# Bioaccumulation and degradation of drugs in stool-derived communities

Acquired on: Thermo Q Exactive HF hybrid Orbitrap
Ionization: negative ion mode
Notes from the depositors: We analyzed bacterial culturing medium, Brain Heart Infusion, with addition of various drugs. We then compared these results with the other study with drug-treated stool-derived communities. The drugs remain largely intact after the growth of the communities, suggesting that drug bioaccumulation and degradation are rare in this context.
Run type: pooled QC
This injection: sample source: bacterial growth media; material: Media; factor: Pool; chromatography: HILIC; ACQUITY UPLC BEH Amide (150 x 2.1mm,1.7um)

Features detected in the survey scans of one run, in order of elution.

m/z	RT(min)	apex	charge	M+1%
198.077	1.42	1.6e5	-	-
275.095	1.42	1.5e5	-	-
411.225	1.43	6.6e5	-	-
367.162	1.43	3.3e5	-	-
306.120	1.43	1.6e5	-	-
271.021	1.43	1.5e5	-	-
395.146	1.43	1.5e5	-	-
257.078	1.44	2.5e5	-	-
290.125	1.44	2.2e5	-	-
133.059	1.44	2.0e5	-	-
287.994	1.44	1.8e5	-	-
226.995	1.44	1.7e5	-	-
158.050	1.44	1.5e5	-	-
344.146	1.44	1.5e5	-	-
193.036	1.44	1.3e5	-	-
274.130	1.44	1.8e5	-	-
358.199	1.44	1.5e5	-	-
125.046	1.45	8.8e5	-	-
182.996	1.45	5.8e5	-	-
203.082	1.45	2.5e5	-	-
185.064	1.45	1.8e5	-	-
126.066	1.45	1.6e5	-	-
412.229	1.45	1.5e5	-	-
216.087	1.46	1.4e6	1	12
133.077	1.46	1.0e6	-	-
133.058	1.46	2.8e5	-	-
410.160	1.46	1.5e5	-	-
246.065	1.46	2.2e5	-	-
298.104	1.46	1.9e5	-	-
259.094	1.46	1.6e5	-	-
125.046	1.47	9.3e5	-	-
246.088	1.47	4.5e5	-	-
316.107	1.47	4.3e5	-	-
369.130	1.47	3.2e5	-	-
218.026	1.47	1.9e5	-	-
339.123	1.47	1.7e5	-	-
346.115	1.48	5.1e5	1	14
258.062	1.48	3.9e5	-	-
248.033	1.49	5.6e5	1	13
326.049	1.49	5.1e5	-	-
300.073	1.49	2.2e5	-	-
152.035	1.50	2.5e5	-	-
398.193	1.50	1.4e5	-	-
162.838	1.50	1.3e5	-	-
454.183	1.51	4.8e5	1	29
213.059	1.51	4.1e5	-	-
248.023	1.51	3.9e5	-	-
112.962	1.51	2.9e5	-	-
256.838	1.51	2.3e5	-	-
325.184	1.51	1.3e5	-	-
196.072	1.51	6.4e5	-	-
133.079	1.51	5.4e5	-	-
310.120	1.51	3.6e5	1	30
333.083	1.51	2.9e5	-	-
176.082	1.51	2.7e5	-	-
179.034	1.51	2.0e5	-	-
183.041	1.51	1.8e5	-	-
245.045	1.51	1.7e5	-	-
112.980	1.51	1.4e5	-	-
270.066	1.52	4.2e5	-	-
199.061	1.52	2.5e5	-	-
255.026	1.52	1.8e5	-	-
270.110	1.52	1.3e5	-	-
200.056	1.53	3.3e5	-	-
232.939	1.53	1.5e5	-	-
425.180	1.53	1.4e5	-	-
362.092	1.53	1.5e5	-	-
230.050	1.53	1.5e5	-	-
342.027	1.53	1.4e5	-	-
214.108	1.54	2.7e5	-	-
376.181	1.54	2.6e5	-	-
229.058	1.54	1.9e5	-	-
296.042	1.54	1.8e5	-	-
209.066	1.54	1.5e5	-	-
430.220	1.54	1.4e5	-	-
301.012	1.54	1.3e5	-	-
189.033	1.55	1.0e6	1	8
424.176	1.55	7.5e5	-	-
133.023	1.55	4.9e5	-	-
241.054	1.55	3.4e5	-	-
277.184	1.55	2.3e5	-	-
264.088	1.55	2.0e5	-	-
133.057	1.55	2.0e5	-	-
207.008	1.55	1.4e5	-	-
264.074	1.55	1.4e5	-	-
133.079	1.56	4.4e5	-	-
241.191	1.56	3.9e5	-	-
113.008	1.56	2.4e5	-	-
224.104	1.56	2.3e5	-	-
291.200	1.56	2.0e5	-	-
155.046	1.56	1.6e5	-	-
305.216	1.56	1.4e5	-	-
172.061	1.56	1.1e6	-	-
357.079	1.56	1.4e5	-	-
302.092	1.57	4.6e5	-	-
500.225	1.57	2.1e5	-	-
215.103	1.58	6.5e5	1	13
414.188	1.58	3.4e5	-	-
184.043	1.58	2.8e5	-	-
261.079	1.58	2.7e5	-	-
253.093	1.58	2.4e5	-	-
187.022	1.58	2.3e5	-	-
278.100	1.58	1.6e5	-	-
460.231	1.58	1.4e5	-	-
247.063	1.58	1.1e6	-	-
239.077	1.58	6.8e5	-	-
362.149	1.58	4.0e5	1	33
321.109	1.58	3.8e5	-	-
470.161	1.58	2.4e5	-	-
159.007	1.58	2.3e5	-	-
347.146	1.58	1.7e5	-	-
331.022	1.58	1.6e5	-	-
431.161	1.58	1.3e5	-	-
177.022	1.59	7.8e5	-	-
218.960	1.59	6.9e5	-	-
233.028	1.59	3.9e5	-	-
389.168	1.59	3.4e5	1	26
147.026	1.59	2.5e5	-	-
446.215	1.59	2.1e5	-	-
292.997	1.59	1.9e5	-	-
191.013	1.59	1.9e5	-	-
155.011	1.59	1.7e5	-	-
348.076	1.59	1.4e5	-	-
145.031	1.59	1.3e5	-	-
134.074	1.60	1.2e6	-	-
101.024	1.60	7.7e5	-	-
236.056	1.60	5.9e5	1	18
372.160	1.60	3.9e5	-	-
128.071	1.60	3.7e5	-	-
181.017	1.60	3.1e5	-	-
440.166	1.60	3.0e5	-	-
189.040	1.60	3.0e5	-	-
128.996	1.60	2.7e5	-	-
478.186	1.60	2.7e5	-	-
80.964	1.60	2.3e5	-	-
522.177	1.60	2.0e5	-	-
174.022	1.60	1.9e5	-	-
410.134	1.60	1.7e5	-	-
305.023	1.60	1.7e5	-	-
461.087	1.60	1.5e5	-	-
260.970	1.60	1.4e5	-	-
229.065	1.60	1.3e5	-	-
437.124	1.60	1.3e5	-	-
335.034	1.60	1.3e5	-	-
236.999	1.60	1.3e5	-	-
160.061	1.61	9.4e5	1	11
129.019	1.61	7.4e5	-	-
393.134	1.61	6.9e5	1	27
279.093	1.61	3.7e5	-	-
191.002	1.61	3.5e5	-	-
175.061	1.61	3.5e5	-	-
383.144	1.61	2.5e5	-	-
167.001	1.61	2.3e5	-	-
313.131	1.61	2.2e5	-	-
364.146	1.61	2.1e5	-	-
88.011	1.61	2.1e5	-	-
614.287	1.61	2.0e5	-	-
457.231	1.61	1.9e5	-	-
183.077	1.61	1.6e5	-	-
327.078	1.61	1.5e5	-	-
419.149	1.61	1.4e5	-	-
382.048	1.61	1.3e5	-	-
254.089	1.61	7.2e5	-	-
127.000	1.61	3.2e5	-	-
403.172	1.61	1.6e5	-	-
779.293	1.61	1.5e5	-	-
437.241	1.61	1.4e5	-	-
469.231	1.62	7.6e5	-	-
119.011	1.62	6.3e5	-	-
325.081	1.62	4.8e5	-	-
222.063	1.62	3.3e5	-	-
139.006	1.62	1.3e5	-	-
277.096	1.63	1.0e6	-	-
188.056	1.63	7.4e5	-	-
60.279	1.63	6.9e5	-	-
180.052	1.63	5.8e5	-	-
285.055	1.63	5.2e5	1	31
268.105	1.63	4.8e5	-	-
133.022	1.63	4.1e5	-	-
112.963	1.63	3.7e5	-	-
197.042	1.63	3.6e5	-	-
140.034	1.63	3.5e5	-	-
170.023	1.63	3.5e5	-	-
102.948	1.63	2.2e5	-	-
252.948	1.63	2.2e5	-	-
224.005	1.63	1.7e5	-	-
120.814	1.63	1.5e5	-	-
294.119	1.63	1.4e5	-	-
345.131	1.63	1.4e5	-	-
269.006	1.63	1.4e5	-	-
381.019	1.63	1.3e5	-	-
197.129	1.63	1.3e6	1	11
60.280	1.63	6.9e5	-	-
242.117	1.63	6.8e5	-	-
376.174	1.63	5.0e5	-	-
341.044	1.63	3.7e5	-	-
387.050	1.63	3.5e5	-	-
374.172	1.63	3.0e5	-	-
243.044	1.63	2.8e5	-	-
107.035	1.63	2.6e5	-	-
